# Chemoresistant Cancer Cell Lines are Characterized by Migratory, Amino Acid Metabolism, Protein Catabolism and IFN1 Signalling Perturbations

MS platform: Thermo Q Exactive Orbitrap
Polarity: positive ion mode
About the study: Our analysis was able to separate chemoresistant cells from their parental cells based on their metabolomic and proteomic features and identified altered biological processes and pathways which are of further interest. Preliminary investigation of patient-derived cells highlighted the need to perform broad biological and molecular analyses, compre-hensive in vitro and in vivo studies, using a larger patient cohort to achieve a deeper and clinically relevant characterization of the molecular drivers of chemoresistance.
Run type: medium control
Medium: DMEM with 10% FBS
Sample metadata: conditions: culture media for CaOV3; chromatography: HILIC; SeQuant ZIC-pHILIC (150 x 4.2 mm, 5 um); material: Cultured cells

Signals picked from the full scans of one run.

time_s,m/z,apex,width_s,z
601,227.1874,7.8e5,28,-
601,195.1223,7.4e5,26,-
602,281.0744,2.4e6,17,-
602,277.0619,1.0e6,28,-
602,130.0130,9.5e5,6,-
602,229.1811,7.5e5,12,-
603,130.0668,3.1e6,10,-
603,144.9589,1.5e6,7,-
603,212.1299,9.5e5,7,-
603,172.0797,8.7e5,14,-
604,132.0814,2.6e6,5,-
604,324.8256,8.2e5,15,-
604,168.0768,7.5e5,15,-
604,172.1165,7.1e5,15,-
605,406.3090,9.9e5,7,-
607,205.1184,3.7e6,15,-
607,159.0652,1.3e6,16,-
610,186.1240,8.9e5,25,-
611,132.0760,1.3e6,5,-
612,405.8066,1.4e6,17,-
612,86.0986,9.6e5,22,-
612,210.1145,7.1e5,6,-
612,343.1894,3.7e6,23,-
612,131.0476,9.7e5,5,-
612,144.9381,8.9e5,23,-
613,235.0505,3.5e6,15,-
613,456.1507,1.2e6,14,-
613,263.1963,1.1e6,11,-
613,138.1218,9.0e5,11,-
614,455.2052,2.9e6,11,-
614,460.2320,2.0e6,15,-
614,237.0482,1.7e6,9,-
614,258.1083,8.7e5,14,-
614,504.3272,7.6e5,20,-
615,329.1375,3.2e6,21,-
615,457.2037,1.4e6,13,-
615,322.0584,7.0e5,9,-
616,220.0252,1.4e6,26,-
616,585.4412,8.2e5,21,-
617,92.1104,3.8e6,19,-
617,138.1159,2.2e6,19,-
617,454.1531,1.8e6,13,-
617,268.1619,1.2e6,29,-
618,453.1530,1.9e6,11,-
618,144.9979,1.5e6,10,-
618,250.0505,8.5e5,7,-
619,584.4378,2.1e6,24,-
619,455.1525,1.6e6,13,-
619,557.1771,9.0e5,13,-
621,231.0743,7.7e5,8,-
621,356.2790,6.8e5,7,-
622,192.0655,1.5e6,15,-
622,810.6042,1.0e6,9,-
622,238.9144,9.8e5,17,-
623,452.1005,9.7e5,30,-
624,132.0594,2.3e6,12,-
624,172.0798,1.1e6,17,-
624,132.0464,9.9e5,6,-
624,395.2142,8.0e5,5,-
624,144.9344,7.2e5,8,-
625,130.0421,3.9e6,15,-
625,312.1111,1.5e6,41,-
626,145.0017,1.7e6,9,-
626,147.0004,8.2e5,11,-
626,340.2813,7.9e5,15,-
626,400.2436,7.3e5,18,-
627,701.4916,1.7e6,35,-
627,139.0978,1.5e6,23,-
627,351.1196,1.2e6,30,-
628,259.0642,1.5e6,15,-
628,512.1079,1.4e6,18,-
628,327.0857,1.2e6,10,-
628,162.9845,8.8e5,13,-
628,227.6772,7.1e5,7,-
629,130.0585,3.8e6,17,-
629,130.0355,3.0e6,13,-
629,130.0727,1.3e6,6,-
630,130.0311,2.5e6,15,-
630,180.0324,8.0e5,8,-
630,95.0605,7.7e5,5,-
631,281.0744,4.0e6,14,-
631,147.0764,3.4e6,15,-
631,131.0475,2.6e6,18,-
631,450.1934,1.6e6,14,-
631,410.1169,1.3e6,9,-
631,543.1148,1.1e6,11,-
631,229.2718,9.6e5,14,-
631,193.0586,9.0e5,12,-
631,349.7662,7.9e5,12,-
632,104.0707,3.1e6,20,-
632,130.0368,2.2e6,7,-
632,539.1188,2.1e6,14,-
632,514.1049,9.5e5,18,-
632,383.2174,7.6e5,17,-
632,475.3258,3.4e6,48,-
632,477.2048,2.7e6,13,-
632,797.2428,2.6e6,12,1
632,144.9938,2.3e6,26,-
632,541.1155,1.3e6,15,-
632,368.1482,1.2e6,6,-
632,85.0523,1.2e6,20,-
632,130.8035,1.1e6,14,-
632,129.3031,1.1e6,11,-
632,511.1078,7.4e5,5,-
633,132.0540,3.9e6,20,-
633,130.0632,2.9e6,15,-
633,130.0127,1.5e6,13,-
633,144.9977,1.5e6,9,-
633,116.0709,8.6e5,17,-
633,276.1957,8.2e5,24,-
634,130.0678,2.5e6,11,-
634,106.0865,1.6e6,30,-
634,391.2840,8.4e5,25,-
635,502.7110,1.0e6,22,-
635,327.8468,9.5e5,23,-
635,539.1582,8.3e5,11,-
636,499.1870,3.1e6,11,-
636,301.1506,1.0e6,8,-
637,241.1014,3.8e6,21,-
637,472.1757,1.4e6,23,-
637,146.9683,1.1e6,25,-
639,132.0454,1.4e6,6,-
639,160.0968,9.8e5,15,-
639,164.9817,9.1e5,5,-
639,123.0552,7.0e5,14,-
640,132.0592,1.4e6,7,-
640,372.1974,1.3e6,11,-
641,277.0619,1.9e6,16,-
641,285.8169,9.7e5,28,-
641,121.9583,9.4e5,17,-
641,454.1525,8.7e5,5,-
641,210.8989,7.9e5,9,-
642,118.1006,2.1e6,6,-
642,132.1566,1.6e6,15,-
642,138.1158,1.1e6,7,-
642,212.1162,1.1e6,5,-
642,165.0953,1.0e6,11,-
642,340.2812,9.8e5,15,-
642,92.0582,7.1e5,29,-
643,118.1218,1.3e6,6,-
643,458.2028,1.1e6,8,-
643,584.1911,1.0e6,8,-
643,235.9256,9.9e5,15,-
643,387.2484,8.3e5,23,-
644,455.2051,3.2e6,12,-
645,132.0621,4.0e6,13,-
645,132.1398,3.9e6,5,-
645,235.0507,3.6e6,12,-
645,118.0795,3.6e6,8,-
645,132.0788,2.7e6,6,-
645,118.0717,2.6e6,8,-
645,326.1086,2.3e6,12,-
645,229.0852,1.8e6,30,-
645,118.0680,1.6e6,8,-
645,297.0871,1.1e6,9,-
645,118.0396,7.9e5,9,-
646,174.1238,2.7e6,14,-
646,118.1193,2.2e6,9,-
646,119.0833,2.0e6,15,-
646,346.0924,7.9e5,5,-
647,235.1651,2.3e6,6,-
647,132.0468,1.8e6,13,-
647,118.7389,1.0e6,5,-
647,145.0045,1.0e6,14,-
647,276.0687,7.2e5,8,-
648,263.1962,3.8e6,9,-
648,223.0327,2.9e6,13,-
648,190.0824,2.5e6,15,-
648,131.3369,2.5e6,5,-
648,132.8747,2.4e6,7,-
648,456.2061,2.1e6,10,-
648,457.2040,2.1e6,11,-
648,311.9654,1.5e6,11,-
648,476.3286,1.2e6,5,-
648,325.1122,1.2e6,12,-
648,117.4392,1.1e6,5,-
648,115.0756,1.0e6,11,-
648,250.0145,9.6e5,12,-
649,358.2700,2.3e6,17,-
649,154.0839,1.3e6,9,-
649,535.1988,1.0e6,13,-
650,237.0485,1.7e6,16,-
650,309.9673,1.4e6,24,-
650,514.3120,1.1e6,17,-
651,144.9631,2.8e6,16,-
652,180.1156,3.2e6,14,-
652,118.0980,3.1e6,12,-
652,445.1297,1.4e6,13,-
652,132.0646,1.4e6,7,-
652,92.1104,1.3e6,5,-
652,272.0911,9.3e5,13,-
653,102.0664,1.6e6,11,-
653,104.9591,6.8e5,15,-
654,504.3272,1.0e6,12,-
654,214.0545,7.5e5,12,-
654,122.0691,6.7e5,8,-
657,157.0973,1.9e6,15,-
657,146.9906,1.3e6,10,-
657,144.1024,7.4e5,8,-
659,191.1028,2.8e6,15,-
659,128.0708,6.9e5,13,-
660,131.9618,8.6e5,55,-
660,159.0766,7.6e5,5,-
661,349.2647,1.6e6,36,-
661,112.0506,1.1e6,12,-
662,258.1085,1.1e6,12,-
662,331.2541,1.0e6,15,-
662,324.8657,7.0e5,21,-
662,194.0225,1.8e6,15,-
662,446.1685,7.4e5,9,-
663,280.1390,3.0e6,35,-
663,225.1317,9.8e5,29,-
663,213.1232,7.8e5,14,-
664,152.0625,2.7e6,14,-
664,504.7094,1.8e6,24,-
664,233.9274,8.4e5,10,-
664,593.0941,7.1e5,8,-
665,256.0080,1.7e6,18,-
665,227.1874,7.9e5,19,-
666,150.0787,4.0e6,10,-
666,150.0682,3.9e6,16,-
666,150.0421,3.1e6,14,-
666,150.0336,2.4e6,12,-
666,150.1059,1.9e6,12,-
667,138.0488,3.1e6,11,-
667,172.0404,1.8e6,10,-
667,506.7075,9.0e5,26,-
667,324.8256,7.9e5,7,-
667,87.0263,7.5e5,11,-
667,191.0851,7.5e5,9,-
667,146.0814,6.7e5,5,-
668,341.9392,2.7e6,16,-
668,322.8276,9.2e5,31,-
668,109.0635,8.0e5,14,-
668,207.0014,7.0e5,6,-
669,102.0551,2.4e6,12,-
669,502.7113,2.2e6,34,-
669,158.0680,1.4e6,12,-
669,345.9353,9.2e5,15,-
669,238.9910,8.2e5,6,-
669,186.1239,6.6e5,6,-
670,155.0689,8.0e5,8,-
671,150.0827,1.3e6,14,-
671,106.0488,9.6e5,9,-
671,150.0847,7.2e5,8,-
672,343.9371,3.4e6,16,-
672,150.0389,3.0e6,5,-
672,86.0965,2.8e6,8,-
672,254.0101,2.8e6,22,-
672,145.0035,2.1e6,5,-
672,212.1162,1.8e6,76,-
672,363.1423,1.7e6,14,-
672,175.1192,1.6e6,32,-
672,147.0008,1.1e6,23,-
672,88.0757,8.5e5,64,-
672,500.7128,9.7e5,53,-
672,432.8699,9.0e5,18,-
672,146.9644,8.1e5,20,-
672,139.0180,7.7e5,27,-
673,212.0680,9.9e5,23,-
673,261.0178,7.4e5,9,-
674,250.0510,3.1e6,42,-
674,259.0204,1.2e6,18,-
674,212.1122,1.2e6,18,-
675,445.1648,3.0e6,34,-
675,170.1176,8.9e5,11,-
675,132.0809,7.6e5,8,-
676,413.2884,9.0e5,25,-
677,144.9624,2.2e6,4,-
677,243.0529,1.3e6,17,-
677,130.0652,6.8e5,15,-
678,285.8170,1.4e6,52,-
678,195.1222,1.1e6,25,-
678,166.9803,9.1e5,28,-
678,127.0728,7.7e5,15,-
678,151.8616,6.9e5,14,-
679,162.9845,1.9e6,76,-
679,144.0809,1.6e6,14,-
679,327.8466,1.4e6,73,-
679,249.0611,1.3e6,17,-
679,315.1584,1.2e6,17,-
679,164.9815,1.2e6,45,-
679,278.1235,7.2e5,22,-
679,227.1873,6.8e5,10,-
680,146.9683,1.7e6,87,-
680,118.0653,1.6e6,19,-
680,240.1099,1.3e6,22,-
680,144.9383,1.3e6,56,-
680,160.0606,9.5e5,15,-
680,231.1340,7.3e5,25,-
680,322.8671,7.3e5,11,-
680,125.9536,6.7e5,21,-
680,372.7511,6.6e5,43,-
681,409.1866,2.8e6,14,1
681,159.0916,1.6e6,14,-
681,422.2181,1.6e6,12,-
681,356.2792,7.1e5,76,-
682,144.9594,2.6e6,6,-
682,146.0601,1.7e6,15,-
682,146.9576,1.2e6,16,-
682,146.9964,8.4e5,15,-
682,199.1011,7.9e5,9,-
682,315.0431,6.6e5,14,-
683,144.9941,4.0e6,94,-
683,417.7748,2.0e6,63,-
683,191.0552,1.5e6,15,-
683,199.0636,1.1e6,15,-
683,697.9922,1.0e6,15,-
683,170.0601,7.1e5,9,-
683,172.1334,7.1e5,19,-
683,222.0973,3.4e6,15,-
683,308.0458,3.3e6,14,1
683,195.1347,3.0e6,16,-
683,217.1238,2.4e6,18,-
683,575.1294,1.0e6,15,-
683,212.0618,8.6e5,12,-
683,207.1034,8.2e5,19,-
683,600.4043,7.0e5,45,-
684,204.0868,3.3e6,15,-
684,429.2163,1.3e6,14,-
684,391.2841,1.2e6,55,-
684,400.2440,9.3e5,76,-
685,186.1241,8.3e5,55,-
685,321.0763,7.3e5,15,-
686,244.0791,1.2e6,11,-
686,423.1828,1.0e6,37,-
687,215.0354,9.6e5,26,-
687,698.3279,9.6e5,20,-
688,144.9918,3.8e6,53,-
688,145.0023,3.1e6,6,-
688,283.8179,2.4e6,75,-
688,147.0012,1.3e6,11,-
688,134.0813,7.9e5,10,-
688,147.0276,7.8e5,68,-
688,104.9590,7.4e5,41,-
689,194.1176,3.2e6,61,-
689,210.8990,1.1e6,57,-
689,246.8762,8.4e5,20,-
690,145.0292,1.5e6,44,-
690,330.1232,8.2e5,25,-
691,186.0763,7.9e5,14,-
692,144.9349,1.3e6,46,-
692,151.8615,7.8e5,16,-
692,146.9327,6.8e5,49,-
693,325.8488,2.9e6,74,-
693,244.8784,1.9e6,19,-
693,477.1631,9.9e5,17,-
694,146.9926,1.6e6,62,-
695,145.0061,1.9e6,7,-
695,455.1809,1.9e6,12,-
695,146.9898,1.7e6,41,-
695,319.0543,7.5e5,16,-
696,144.9607,2.6e6,9,-
696,146.9966,1.3e6,18,-
696,146.9594,1.2e6,10,-
696,212.1285,1.0e6,9,-
696,950.9311,7.5e5,5,-
696,229.1814,7.3e5,27,-
697,487.1787,2.9e6,9,1
697,238.9911,2.8e6,12,-
697,266.0745,2.7e6,17,-
697,136.0427,1.5e6,15,-
697,242.8806,1.4e6,22,-
698,162.1127,1.5e6,16,-
698,107.9669,7.7e5,17,-
699,240.9889,1.1e6,13,-
699,149.0233,9.3e5,67,-
699,347.0407,8.9e5,7,-
699,340.2172,8.0e5,4,-
700,119.0163,2.6e6,15,-
701,175.0228,6.5e5,18,-
702,276.7278,1.5e6,24,-
702,269.1391,1.4e6,8,-
703,253.1089,1.5e6,12,-
703,252.1126,6.7e5,9,-
703,274.0944,1.2e6,10,-
703,351.2504,1.0e6,23,-
703,359.1847,9.2e5,11,-
703,413.2888,7.8e5,9,-
703,146.0814,6.6e5,23,-
704,275.0906,3.5e6,10,-
704,387.2486,1.0e6,15,-
704,249.0208,8.5e5,16,-
704,153.0407,7.7e5,13,-
707,950.8201,9.9e5,3,-
707,176.0918,9.7e5,11,-
708,173.0421,1.3e6,23,-
709,951.0410,1.1e6,12,-
709,123.9549,8.6e5,42,-
710,182.0483,3.6e6,25,1
710,236.0727,1.2e6,14,-
710,855.7380,1.1e6,15,-
710,300.2043,7.3e5,56,-
710,229.1183,6.7e5,15,-
711,245.0768,9.1e5,13,-
712,278.1236,1.1e6,15,-
712,478.1466,8.0e5,14,-
712,277.2295,6.9e5,20,-
713,323.8506,2.1e6,71,-
713,217.0682,1.1e6,15,-
